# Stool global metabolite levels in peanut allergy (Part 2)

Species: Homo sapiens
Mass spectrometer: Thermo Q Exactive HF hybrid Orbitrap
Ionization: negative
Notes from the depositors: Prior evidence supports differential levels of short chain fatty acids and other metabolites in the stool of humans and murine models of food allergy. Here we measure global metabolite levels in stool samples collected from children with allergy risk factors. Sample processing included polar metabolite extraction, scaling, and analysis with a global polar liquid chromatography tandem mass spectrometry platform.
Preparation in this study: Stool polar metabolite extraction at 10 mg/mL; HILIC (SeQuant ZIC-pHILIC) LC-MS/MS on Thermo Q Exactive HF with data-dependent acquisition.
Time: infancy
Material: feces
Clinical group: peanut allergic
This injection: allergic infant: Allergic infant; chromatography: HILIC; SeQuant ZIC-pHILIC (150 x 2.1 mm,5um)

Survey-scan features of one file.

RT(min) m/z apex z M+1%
3.55 136.0683 1.0e6 - -
3.55 399.2836 9.6e5 - -
3.55 241.0990 8.8e5 2 33
3.55 302.1452 8.6e5 2 24
3.55 813.5524 8.4e5 - -
3.55 283.1459 8.2e5 2 54
3.55 385.1328 7.8e5 - -
3.55 214.0756 7.5e5 - -
3.55 555.1206 7.2e5 - -
3.55 303.1535 6.9e5 2 54
3.55 235.0511 6.3e5 2 34
3.55 799.5735 6.1e5 1 58
3.55 157.0864 6.0e5 - -
3.55 301.1373 5.9e5 2 29
3.55 381.2289 5.7e5 - -
3.55 361.1986 5.6e5 - -
3.55 410.0483 5.6e5 - -
3.55 208.1282 5.4e5 - -
3.55 221.0831 4.9e5 - -
3.55 214.0938 4.4e5 - -
3.55 393.1960 4.4e5 - -
3.55 343.2124 4.3e5 - -
3.58 407.2807 3.8e8 1 26
3.58 229.1557 2.8e7 1 7
3.58 815.5677 9.3e6 1 54
3.58 68.9946 4.7e6 - -
3.58 242.1068 3.0e6 2 21
3.58 113.0061 2.6e6 - -
3.58 185.0542 2.4e6 2 24
3.58 633.3257 2.4e6 1 38
3.58 243.1149 2.4e6 2 28
3.58 330.2035 1.5e6 1 17
3.58 423.2751 1.4e6 1 39
3.58 261.1243 1.3e6 - -
3.58 453.2855 1.2e6 - -
3.58 232.0589 1.2e6 2 30
3.58 300.1928 1.1e6 1 12
3.58 196.0935 9.8e5 - -
3.58 226.9783 9.4e5 - -
3.58 206.0821 9.0e5 - -
3.58 202.1283 7.1e5 - -
3.58 637.4432 7.0e5 1 38
3.58 371.1174 6.7e5 - -
3.58 318.6556 6.3e5 2 48
3.58 227.1287 6.1e5 - -
3.58 421.2604 5.9e5 1 38
3.58 581.2969 5.5e5 - -
3.58 464.3005 5.4e5 - -
3.61 112.9845 2.7e8 1 2
3.61 174.9854 7.8e6 1 3
3.61 293.1509 9.7e5 - -
3.65 532.2781 1.6e6 1 31
3.65 513.1096 6.2e5 1 19
3.65 395.1935 5.3e5 - -
3.65 289.1406 4.8e5 - -
3.68 146.0241 1.2e6 1 7
3.68 172.0975 1.1e6 1 8
3.68 113.0063 6.4e5 - -
3.71 209.0816 1.3e6 1 10
3.71 247.1122 5.3e5 - -
3.77 113.0057 5.7e5 - -
3.80 131.0705 7.8e6 - -
3.80 165.0552 1.6e6 1 7
3.85 121.0286 2.6e6 1 3
3.88 150.0012 4.5e6 1 3
3.88 314.0970 7.4e5 1 18
3.88 286.1410 5.4e5 1 14
3.93 161.9860 2.0e6 1 3
3.97 165.9785 2.6e6 1 4
4.00 91.0210 2.9e6 - -
4.02 252.1354 6.3e5 1 14
4.05 339.0660 7.3e6 1 10
4.16 194.0489 1.1e6 - -
4.18 109.0285 3.6e6 1 2
4.18 188.9859 2.1e6 1 4
4.24 135.0443 5.2e6 1 5
4.29 91.0543 3.4e6 1 3
4.32 101.0598 8.7e6 - -
4.34 190.0540 2.0e6 1 4
4.37 215.1400 2.7e6 - -
4.48 227.1401 3.0e6 - -
4.48 161.0814 8.2e5 - -
4.48 158.0818 5.8e5 1 6
4.62 149.0272 8.8e5 - -
4.64 187.0245 2.1e6 - -
4.67 307.0675 7.5e6 1 8
4.67 227.1037 8.7e5 1 9
4.67 158.0454 4.6e5 - -
4.69 247.0460 6.2e5 1 8
4.69 188.0925 5.2e5 - -
4.72 241.0830 2.9e6 1 7
4.72 279.0723 1.5e6 1 10
4.77 233.1044 2.5e7 1 12
4.77 117.0547 5.4e6 1 2
4.77 188.0713 1.3e6 1 7
4.77 229.0808 4.9e5 - -
4.77 265.1195 4.4e5 - -
4.85 423.1776 1.1e6 - -
4.85 279.1349 6.1e5 - -
4.85 339.0933 5.9e5 - -
